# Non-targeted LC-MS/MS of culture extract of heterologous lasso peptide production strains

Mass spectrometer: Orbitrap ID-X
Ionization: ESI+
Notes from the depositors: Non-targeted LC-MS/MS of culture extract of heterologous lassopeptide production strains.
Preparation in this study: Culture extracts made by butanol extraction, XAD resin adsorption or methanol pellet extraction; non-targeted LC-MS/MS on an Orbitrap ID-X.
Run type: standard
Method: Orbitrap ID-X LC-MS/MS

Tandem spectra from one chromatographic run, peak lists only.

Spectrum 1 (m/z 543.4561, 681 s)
• 73.065 ... 1.3
• 87.044 ... 2.9
• 88.047 ... 1.2
• 89.059 ... 100.0
• 90.063 ... 32.1
• 91.064 ... 17.3
• 92.067 ... 1.8
• 99.918 ... 1.2
• 133.086 ... 52.9
• 134.089 ... 28.3
• 135.090 ... 17.3
• 136.093 ... 3.6
• 177.112 ... 7.6
• 178.115 ... 4.7
• 179.117 ... 5.5
• 222.141 ... 1.1
• 223.145 ... 1.3
• 239.149 ... 1.8
• 240.152 ... 1.9
• 241.154 ... 2.3
• 284.179 ... 1.8
• 285.183 ... 2.0
• 286.184 ... 2.5
• 327.202 ... 6.9
• 328.205 ... 18.0
• 329.207 ... 39.5
• 329.253 ... 1.9
• 330.210 ... 29.6
• 372.231 ... 1.8

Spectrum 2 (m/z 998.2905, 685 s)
• 149.045 ... 19.9
• 161.126 ... 4.8
• 163.035 ... 5.0
• 167.056 ... 6.4
• 221.085 ... 6.9
• 223.065 ... 11.7
• 225.044 ... 13.5
• 238.848 ... 6.1
• 268.979 ... 17.4
• 281.052 ... 19.8
• 282.055 ... 11.5
• 285.011 ... 48.3
• 286.012 ... 14.6
• 299.063 ... 41.6
• 300.064 ... 10.2
• 341.018 ... 22.2
• 342.021 ... 13.0
• 355.071 ... 100.0
• 356.072 ... 59.0
• 359.030 ... 38.4
• 360.031 ... 25.7
• 371.104 ... 23.4
• 372.104 ... 11.4
• 415.035 ... 6.9
• 429.091 ... 20.9
• 430.091 ... 18.1
• 445.120 ... 10.0
• 473.942 ... 5.9
• 474.046 ... 6.9
• 598.324 ... 6.0
• 663.465 ... 16.5

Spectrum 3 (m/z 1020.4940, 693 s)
• 110.006 ... 5.3
• 246.031 ... 8.7
• 317.102 ... 8.9
• 319.928 ... 8.6
• 880.851 ... 12.1
• 1020.498 ... 100.0

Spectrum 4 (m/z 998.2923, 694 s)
• 149.045 ... 13.5
• 167.056 ... 5.6
• 221.085 ... 4.2
• 223.064 ... 12.9
• 225.043 ... 8.4
• 227.022 ... 2.5
• 237.113 ... 1.5
• 239.095 ... 4.1
• 267.002 ... 1.8
• 268.979 ... 11.7
• 281.052 ... 18.8
• 283.031 ... 2.2
• 285.011 ... 37.0
• 285.046 ... 2.2
• 297.083 ... 4.1
• 299.063 ... 40.9
• 303.021 ... 3.2
• 324.988 ... 3.4
• 341.019 ... 17.9
• 342.997 ... 2.3
• 344.976 ... 4.5
• 355.070 ... 100.0
• 357.046 ... 1.5
• 359.029 ... 48.7
• 359.080 ... 1.6
• 371.102 ... 26.9
• 373.081 ... 5.0
• 382.044 ... 1.4
• 415.039 ... 5.1
• 429.090 ... 34.1
• 445.121 ... 11.6
• 503.108 ... 5.8
• 573.364 ... 1.4
• 884.266 ... 1.2

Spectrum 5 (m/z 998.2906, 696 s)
• 149.045 ... 27.0
• 167.055 ... 7.8
• 223.064 ... 20.0
• 225.042 ... 7.8
• 226.045 ... 12.2
• 268.980 ... 14.3
• 269.980 ... 7.6
• 281.053 ... 25.6
• 282.053 ... 10.7
• 283.051 ... 8.3
• 285.012 ... 44.8
• 286.012 ... 23.9
• 287.009 ... 23.3
• 299.064 ... 44.0
• 300.064 ... 22.7
• 301.062 ... 22.8
• 341.020 ... 19.9
• 342.019 ... 12.3
• 343.016 ... 10.8
• 355.071 ... 100.0
• 356.072 ... 83.0
• 357.069 ... 68.0
• 358.069 ... 33.8
• 359.029 ... 44.4
• 360.030 ... 38.0
• 361.028 ... 29.0
• 362.027 ... 11.9
• 371.104 ... 30.6
• 372.105 ... 17.9
• 373.099 ... 16.4
• 374.093 ... 12.3
• 429.091 ... 20.2
• 430.092 ... 31.8
• 431.090 ... 32.0
• 432.090 ... 14.1
• 447.120 ... 9.9

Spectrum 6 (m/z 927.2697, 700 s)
• 149.045 ... 29.4
• 167.055 ... 9.4
• 223.063 ... 22.8
• 224.065 ... 11.2
• 225.043 ... 16.6
• 239.095 ... 8.9
• 268.979 ... 13.0
• 281.052 ... 23.3
• 282.052 ... 15.2
• 283.049 ... 9.8
• 285.010 ... 54.8
• 286.010 ... 31.4
• 287.008 ... 34.3
• 299.062 ... 54.6
• 300.063 ... 26.4
• 301.060 ... 28.1
• 302.061 ... 9.7
• 341.018 ... 20.6
• 342.017 ... 14.9
• 343.016 ... 15.4
• 355.069 ... 100.0
• 356.070 ... 87.8
• 357.067 ... 76.6
• 358.068 ... 38.0
• 359.027 ... 48.5
• 360.028 ... 41.7
• 361.026 ... 39.2
• 362.027 ... 19.7
• 371.101 ... 25.1
• 372.102 ... 24.2
• 373.097 ... 26.4
• 374.099 ... 14.7
• 429.088 ... 20.8
• 430.089 ... 33.3
• 431.087 ... 34.2
• 432.086 ... 20.1

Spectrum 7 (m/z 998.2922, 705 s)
• 149.044 ... 17.3
• 167.055 ... 9.9
• 221.084 ... 6.4
• 223.064 ... 13.6
• 223.941 ... 3.1
• 224.065 ... 4.8
• 225.043 ... 11.0
• 239.095 ... 4.9
• 268.978 ... 14.8
• 269.979 ... 6.4
• 281.052 ... 19.9
• 282.052 ... 8.6
• 283.031 ... 3.7
• 285.010 ... 46.2
• 286.010 ... 16.1
• 297.084 ... 4.4
• 299.062 ... 44.9
• 300.063 ... 16.7
• 303.021 ... 3.0
• 341.019 ... 18.0
• 342.018 ... 8.9
• 342.999 ... 4.5
• 343.997 ... 4.9
• 344.977 ... 6.0
• 355.070 ... 100.0
• 356.071 ... 57.3
• 359.028 ... 51.9
• 360.029 ... 28.6
• 371.102 ... 29.0
• 372.102 ... 14.1
• 415.039 ... 6.9
• 429.089 ... 31.0
• 430.090 ... 21.8
• 445.122 ... 7.4
• 446.119 ... 3.1
• 504.113 ... 4.8

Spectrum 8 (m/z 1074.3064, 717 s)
• 145.036 ... 5.9
• 149.045 ... 19.8
• 167.055 ... 10.3
• 196.820 ... 7.6
• 204.783 ... 7.0
• 223.063 ... 14.1
• 225.044 ... 19.7
• 227.024 ... 6.9
• 268.980 ... 15.2
• 281.053 ... 18.9
• 285.012 ... 34.6
• 299.064 ... 42.3
• 300.064 ... 12.2
• 341.018 ... 18.7
• 343.018 ... 10.0
• 355.071 ... 100.0
• 356.072 ... 34.4
• 357.069 ... 34.9
• 359.030 ... 41.9
• 360.029 ... 23.0
• 361.026 ... 13.9
• 371.104 ... 22.8
• 372.102 ... 8.6
• 410.370 ... 7.2
• 417.658 ... 9.1
• 429.093 ... 33.6
• 430.096 ... 11.5
• 431.084 ... 11.1
• 723.488 ... 10.3
• 839.682 ... 7.7

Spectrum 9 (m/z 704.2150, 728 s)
• 87.045 ... 8.4
• 89.061 ... 92.2
• 90.064 ... 14.0
• 91.059 ... 25.2
• 133.088 ... 50.8
• 134.091 ... 10.3
• 149.047 ... 25.9
• 177.115 ... 8.7
• 223.068 ... 43.8
• 224.069 ... 11.7
• 225.066 ... 16.8
• 268.983 ... 13.6
• 281.057 ... 20.0
• 283.055 ... 12.5
• 285.015 ... 36.9
• 286.016 ... 16.8
• 287.013 ... 25.4
• 299.068 ... 34.5
• 300.067 ... 12.6
• 301.066 ... 26.8
• 341.025 ... 13.9
• 343.022 ... 13.2
• 355.076 ... 76.0
• 356.077 ... 47.5
• 357.075 ... 100.0
• 359.035 ... 32.5
• 360.035 ... 21.2
• 361.033 ... 42.5
• 371.108 ... 20.6
• 372.108 ... 14.5
• 373.107 ... 31.3
• 429.097 ... 15.7
• 430.098 ... 14.9
• 431.096 ... 39.3
• 447.126 ... 9.5
• 504.319 ... 9.3

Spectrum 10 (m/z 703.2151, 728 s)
• 87.045 ... 9.4
• 89.061 ... 100.0
• 90.064 ... 9.3
• 91.059 ... 4.3
• 131.072 ... 2.2
• 133.088 ... 59.3
• 134.092 ... 9.8
• 149.047 ... 3.0
• 175.099 ... 2.2
• 177.116 ... 10.2
• 178.118 ... 3.0
• 221.143 ... 3.8
• 223.068 ... 8.2
• 224.069 ... 3.2
• 225.047 ... 3.0
• 268.984 ... 2.5
• 281.057 ... 3.4
• 282.058 ... 2.8
• 285.016 ... 6.2
• 286.016 ... 4.2
• 299.068 ... 5.8
• 300.070 ... 4.4
• 341.024 ... 3.0
• 342.025 ... 3.2
• 355.077 ... 15.9
• 356.078 ... 19.0
• 359.036 ... 7.2
• 360.036 ... 7.2
• 371.109 ... 3.6
• 372.110 ... 5.5
• 429.100 ... 4.3
• 430.099 ... 7.4
• 446.126 ... 2.0
• 459.287 ... 2.2
• 503.317 ... 11.5
• 504.320 ... 18.1

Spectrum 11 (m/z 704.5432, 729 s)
• 87.046 ... 10.7
• 89.061 ... 100.0
• 90.064 ... 17.0
• 91.059 ... 4.0
• 91.065 ... 4.0
• 131.072 ... 2.7
• 133.088 ... 55.8
• 134.092 ... 13.4
• 135.093 ... 4.4
• 149.047 ... 4.0
• 175.099 ... 2.9
• 177.115 ... 10.1
• 178.118 ... 5.2
• 223.066 ... 3.7
• 225.045 ... 2.2
• 268.980 ... 2.1
• 281.057 ... 2.5
• 283.052 ... 2.4
• 285.014 ... 4.3
• 286.014 ... 2.2
• 299.066 ... 3.1
• 300.073 ... 3.0
• 301.065 ... 2.9
• 355.076 ... 8.4
• 356.076 ... 5.0
• 357.075 ... 9.6
• 359.036 ... 5.5
• 361.031 ... 5.2
• 371.110 ... 4.0
• 372.108 ... 2.8
• 373.103 ... 3.3
• 430.101 ... 2.1
• 431.095 ... 4.8
• 503.311 ... 3.5
• 504.321 ... 9.4
• 505.323 ... 15.5

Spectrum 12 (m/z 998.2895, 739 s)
• 149.045 ... 27.2
• 167.055 ... 10.1
• 221.085 ... 8.7
• 223.064 ... 17.8
• 225.044 ... 18.2
• 227.021 ... 9.4
• 270.975 ... 10.9
• 281.053 ... 27.2
• 282.054 ... 19.7
• 283.052 ... 11.9
• 285.011 ... 49.2
• 286.011 ... 27.9
• 287.009 ... 27.1
• 299.063 ... 57.0
• 300.064 ... 23.4
• 301.061 ... 22.3
• 341.019 ... 17.0
• 342.018 ... 13.3
• 343.017 ... 9.1
• 355.071 ... 100.0
• 356.072 ... 79.0
• 357.069 ... 70.9
• 358.068 ... 38.7
• 359.030 ... 48.4
• 360.030 ... 34.0
• 361.027 ... 29.7
• 362.026 ... 13.2
• 371.104 ... 22.3
• 372.104 ... 30.5
• 373.100 ... 19.5
• 374.101 ... 9.4
• 415.039 ... 10.8
• 429.093 ... 28.3
• 430.092 ... 28.1
• 431.089 ... 22.2
• 432.087 ... 16.9

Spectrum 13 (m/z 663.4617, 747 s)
• 89.060 ... 1.0
• 327.079 ... 1.8
• 383.140 ... 10.5
• 439.203 ... 31.3
• 495.265 ... 65.3
• 551.232 ... 1.3
• 551.328 ... 31.7
• 607.390 ... 20.1
• 663.463 ... 100.0

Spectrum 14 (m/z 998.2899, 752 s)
• 149.045 ... 22.7
• 167.055 ... 6.6
• 221.085 ... 3.9
• 223.065 ... 17.8
• 224.064 ... 5.3
• 225.044 ... 15.9
• 226.042 ... 3.8
• 227.024 ... 5.1
• 239.096 ... 5.8
• 268.980 ... 16.1
• 269.981 ... 4.7
• 281.053 ... 26.0
• 282.052 ... 8.2
• 285.011 ... 57.2
• 286.012 ... 17.0
• 299.063 ... 50.9
• 300.064 ... 21.4
• 303.022 ... 6.0
• 341.019 ... 18.7
• 342.020 ... 12.6
• 344.977 ... 5.3
• 355.071 ... 100.0
• 355.118 ... 4.6
• 356.072 ... 67.4
• 359.030 ... 50.0
• 360.031 ... 26.4
• 371.102 ... 30.7
• 372.104 ... 15.7
• 373.081 ... 7.3
• 415.038 ... 6.6
• 416.041 ... 5.0
• 429.092 ... 25.3
• 430.093 ... 22.6
• 445.122 ... 11.1
• 446.127 ... 6.2
• 504.105 ... 4.3

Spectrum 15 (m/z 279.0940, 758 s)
• 148.096 ... 5.7
• 201.047 ... 14.5
• 219.058 ... 100.0
• 219.080 ... 7.0
• 279.095 ... 99.5

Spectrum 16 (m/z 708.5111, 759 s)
• 89.061 ... 2.6
• 152.006 ... 1.4
• 216.773 ... 1.3
• 327.087 ... 1.8
• 383.152 ... 6.2
• 439.141 ... 2.4
• 439.215 ... 35.4
• 495.150 ... 3.9
• 495.279 ... 100.0
• 551.241 ... 3.1
• 551.343 ... 59.6
• 589.649 ... 1.6
• 607.408 ... 49.2
• 663.471 ... 39.9
• 708.514 ... 41.9

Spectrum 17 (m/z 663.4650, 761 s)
• 87.933 ... 1.0
• 89.060 ... 2.1
• 90.977 ... 1.1
• 103.858 ... 1.0
• 193.191 ... 1.0
• 288.751 ... 0.9
• 327.078 ... 3.0
• 373.252 ... 1.1
• 383.142 ... 12.3
• 439.204 ... 28.8
• 445.816 ... 0.9
• 495.266 ... 59.9
• 551.328 ... 25.8
• 607.390 ... 17.0
• 663.463 ... 100.0

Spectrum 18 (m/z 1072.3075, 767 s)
• 149.045 ... 12.6
• 151.817 ... 3.0
• 167.055 ... 6.8
• 221.085 ... 7.0
• 223.064 ... 8.7
• 225.042 ... 10.2
• 227.022 ... 4.0
• 239.093 ... 6.1
• 267.001 ... 3.2
• 268.978 ... 10.6
• 281.021 ... 3.5
• 281.051 ... 17.7
• 285.010 ... 41.9
• 297.081 ... 3.4
• 299.062 ... 42.6
• 307.333 ... 3.8
• 324.986 ... 6.0
• 341.017 ... 15.7
• 344.975 ... 5.6
• 355.069 ... 100.0
• 359.027 ... 45.6
• 371.102 ... 22.2
• 415.037 ... 6.2
• 429.089 ... 29.3
• 431.817 ... 3.3
• 445.120 ... 6.3
• 503.105 ... 5.1
• 866.892 ... 4.0

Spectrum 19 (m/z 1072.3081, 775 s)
• 149.045 ... 19.8
• 167.055 ... 6.9
• 221.086 ... 6.8
• 223.064 ... 11.9
• 225.044 ... 15.6
• 227.022 ... 5.4
• 239.095 ... 6.8
• 268.980 ... 10.5
• 270.979 ... 5.5
• 281.053 ... 18.6
• 282.052 ... 7.3
• 285.011 ... 49.8
• 286.013 ... 10.5
• 287.010 ... 9.4
• 299.063 ... 40.6
• 300.064 ... 17.6
• 301.062 ... 12.4
• 341.020 ... 16.3
• 342.020 ... 6.2
• 343.015 ... 6.7
• 344.981 ... 5.2
• 355.071 ... 100.0
• 356.072 ... 42.3
• 357.069 ... 41.1
• 359.030 ... 47.9
• 360.029 ... 20.0
• 361.028 ... 23.0
• 371.103 ... 29.1
• 372.102 ... 13.5
• 373.098 ... 9.9
• 416.040 ... 4.7
• 429.090 ... 23.7
• 430.091 ... 13.3
• 431.089 ... 17.1
• 445.123 ... 10.2
• 447.116 ... 5.8

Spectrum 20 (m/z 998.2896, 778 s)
• 114.073 ... 1.3
• 149.045 ... 14.6
• 167.055 ... 5.0
• 221.084 ... 6.1
• 223.063 ... 11.9
• 225.043 ... 10.8
• 227.021 ... 3.7
• 237.112 ... 1.2
• 239.095 ... 4.1
• 267.004 ... 1.2
• 268.979 ... 10.3
• 281.052 ... 17.0
• 285.010 ... 33.3
• 289.321 ... 1.1
• 297.083 ... 1.9
• 299.062 ... 40.8
• 303.020 ... 1.8
• 321.154 ... 1.1
• 324.987 ... 2.4
• 341.019 ... 17.2
• 342.998 ... 2.7
• 344.976 ... 3.9
• 355.070 ... 100.0
• 359.028 ... 46.6
• 359.080 ... 1.4
• 371.102 ... 25.4
• 373.081 ... 4.7
• 415.039 ... 5.5
• 418.998 ... 1.4
• 429.089 ... 32.0
• 445.120 ... 9.4
• 503.108 ... 3.8

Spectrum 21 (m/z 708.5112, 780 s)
• 89.061 ... 2.3
• 115.132 ... 1.4
• 122.992 ... 1.4
• 130.105 ... 1.4
• 191.814 ... 1.3
• 192.153 ... 1.6
• 221.849 ... 1.4
• 313.848 ... 1.3
• 327.086 ... 1.4
• 383.149 ... 8.5
• 439.212 ... 33.7
• 495.190 ... 3.2
• 495.275 ... 100.0
• 551.340 ... 56.3
• 607.404 ... 46.2
• 647.430 ... 1.5
• 663.466 ... 35.1
• 708.509 ... 39.6

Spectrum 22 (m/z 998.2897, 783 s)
• 114.073 ... 1.9
• 149.045 ... 16.3
• 167.055 ... 5.5
• 221.085 ... 5.1
• 223.064 ... 11.4
• 225.043 ... 10.6
• 227.022 ... 3.5
• 239.095 ... 5.0
• 266.999 ... 1.3
• 268.979 ... 11.3
• 281.052 ... 20.8
• 283.032 ... 3.0
• 285.010 ... 39.3
• 297.083 ... 3.1
• 299.063 ... 44.8
• 303.023 ... 3.3
• 324.987 ... 4.8
• 341.019 ... 20.1
• 342.996 ... 2.3
• 344.976 ... 4.2
• 350.011 ... 1.2
• 355.070 ... 100.0
• 359.029 ... 48.6
• 371.102 ... 29.7
• 373.081 ... 4.8
• 415.039 ... 6.6
• 429.090 ... 32.5
• 445.120 ... 9.3
• 502.073 ... 1.4
• 503.108 ... 4.5

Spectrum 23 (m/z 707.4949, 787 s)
• 105.904 ... 1.2
• 156.016 ... 1.3
• 281.874 ... 1.3
• 327.085 ... 1.5
• 352.143 ... 1.4
• 357.307 ... 1.2
• 383.149 ... 5.8
• 384.152 ... 6.1
• 439.212 ... 23.5
• 440.216 ... 27.1
• 495.275 ... 53.1
• 496.193 ... 3.1
• 496.279 ... 87.7
• 551.340 ... 21.5
• 552.240 ... 2.0
• 552.343 ... 52.6
• 589.699 ... 1.3
• 607.403 ... 11.1
• 608.407 ... 48.4
• 639.504 ... 1.8
• 649.969 ... 1.4
• 663.465 ... 5.6
• 664.470 ... 40.9
• 707.505 ... 100.0

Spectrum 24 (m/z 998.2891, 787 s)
• 114.074 ... 1.7
• 148.897 ... 1.0
• 149.045 ... 16.3
• 149.075 ... 1.1
• 151.097 ... 1.7
• 167.055 ... 6.6
• 221.085 ... 5.9
• 223.064 ... 11.9
• 225.043 ... 8.4
• 227.021 ... 3.9
• 239.095 ... 5.3
• 260.713 ... 1.5
• 267.001 ... 1.6
• 268.979 ... 13.4
• 281.052 ... 18.1
• 283.029 ... 2.0
• 285.010 ... 39.6
• 297.083 ... 3.8
• 299.062 ... 40.4
• 303.020 ... 3.2
• 324.987 ... 3.5
• 339.043 ... 1.7
• 341.018 ... 16.6
• 342.996 ... 3.3
• 344.978 ... 4.2
• 355.070 ... 100.0
• 359.028 ... 51.9
• 371.101 ... 29.2
• 373.082 ... 3.5
• 378.229 ... 1.4
• 415.037 ... 6.0
• 429.089 ... 35.9
• 445.121 ... 9.7
• 503.107 ... 5.8
• 511.202 ... 1.3
• 602.876 ... 1.6

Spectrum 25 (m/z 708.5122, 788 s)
• 327.085 ... 1.3
• 383.149 ... 8.1
• 439.105 ... 1.0
• 439.138 ... 1.4
• 439.213 ... 34.9
• 495.104 ... 1.0
• 495.151 ... 3.0
• 495.189 ... 4.0
• 495.276 ... 100.0
• 551.188 ... 1.6
• 551.234 ... 2.0
• 551.340 ... 64.0
• 607.233 ... 1.4
• 607.287 ... 1.8
• 607.404 ... 50.6
• 663.265 ... 1.2
• 663.327 ... 1.1
• 663.468 ... 45.2
• 708.517 ... 2.4

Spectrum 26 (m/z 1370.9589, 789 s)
• 327.078 ... 2.2
• 383.141 ... 4.9
• 439.204 ... 22.9
• 495.266 ... 85.5
• 551.328 ... 59.8
• 607.391 ... 60.8
• 663.453 ... 100.0
• 708.511 ... 19.5

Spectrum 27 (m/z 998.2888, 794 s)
• 114.073 ... 1.1
• 149.045 ... 14.2
• 167.055 ... 6.6
• 221.084 ... 4.7
• 223.064 ... 11.0
• 225.043 ... 11.2
• 227.022 ... 3.9
• 239.095 ... 3.4
• 268.979 ... 12.1
• 281.052 ... 19.6
• 283.031 ... 2.5
• 285.010 ... 37.9
• 285.046 ... 2.1
• 297.083 ... 4.0
• 299.062 ... 43.9
• 303.021 ... 3.1
• 324.987 ... 3.7
• 339.037 ... 1.4
• 341.018 ... 16.3
• 342.997 ... 3.8
• 344.976 ... 4.1
• 345.925 ... 1.1
• 355.070 ... 100.0
• 358.975 ... 1.5
• 359.028 ... 49.6
• 371.101 ... 29.9
• 373.081 ... 4.1
• 400.986 ... 1.1
• 415.036 ... 5.0
• 429.089 ... 33.0
• 445.120 ... 8.7
• 503.108 ... 4.0
• 601.729 ... 1.1

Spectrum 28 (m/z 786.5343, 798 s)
• 89.059 ... 1.5
• 111.936 ... 1.1
• 124.087 ... 100.0
• 383.143 ... 5.3
• 439.205 ... 16.6
• 495.268 ... 48.7
• 495.347 ... 2.0
• 551.331 ... 29.6
• 607.394 ... 25.7
• 663.456 ... 18.3

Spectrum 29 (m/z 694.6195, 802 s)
• 87.044 ... 4.2
• 89.059 ... 100.0
• 123.880 ... 1.4
• 133.086 ... 70.3
• 177.112 ... 14.0
• 190.901 ... 1.6
• 195.123 ... 2.2
• 221.138 ... 2.0
• 239.149 ... 5.6
• 283.175 ... 7.1
• 285.353 ... 1.6
• 327.157 ... 2.1
• 327.201 ... 82.1
• 327.247 ... 2.3
• 435.384 ... 1.4
• 495.265 ... 2.6
• 551.677 ... 1.6
• 555.994 ... 2.0
• 694.617 ... 13.0

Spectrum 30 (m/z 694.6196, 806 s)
• 87.044 ... 3.6
• 89.059 ... 100.0
• 131.070 ... 1.1
• 133.086 ... 65.6
• 151.096 ... 2.0
• 177.112 ... 13.2
• 195.122 ... 1.3
• 221.138 ... 3.2
• 237.907 ... 1.1
• 239.148 ... 4.8
• 283.175 ... 6.9
• 327.157 ... 2.8
• 327.201 ... 67.1
• 327.247 ... 1.6
• 530.705 ... 1.1
• 694.619 ... 12.9
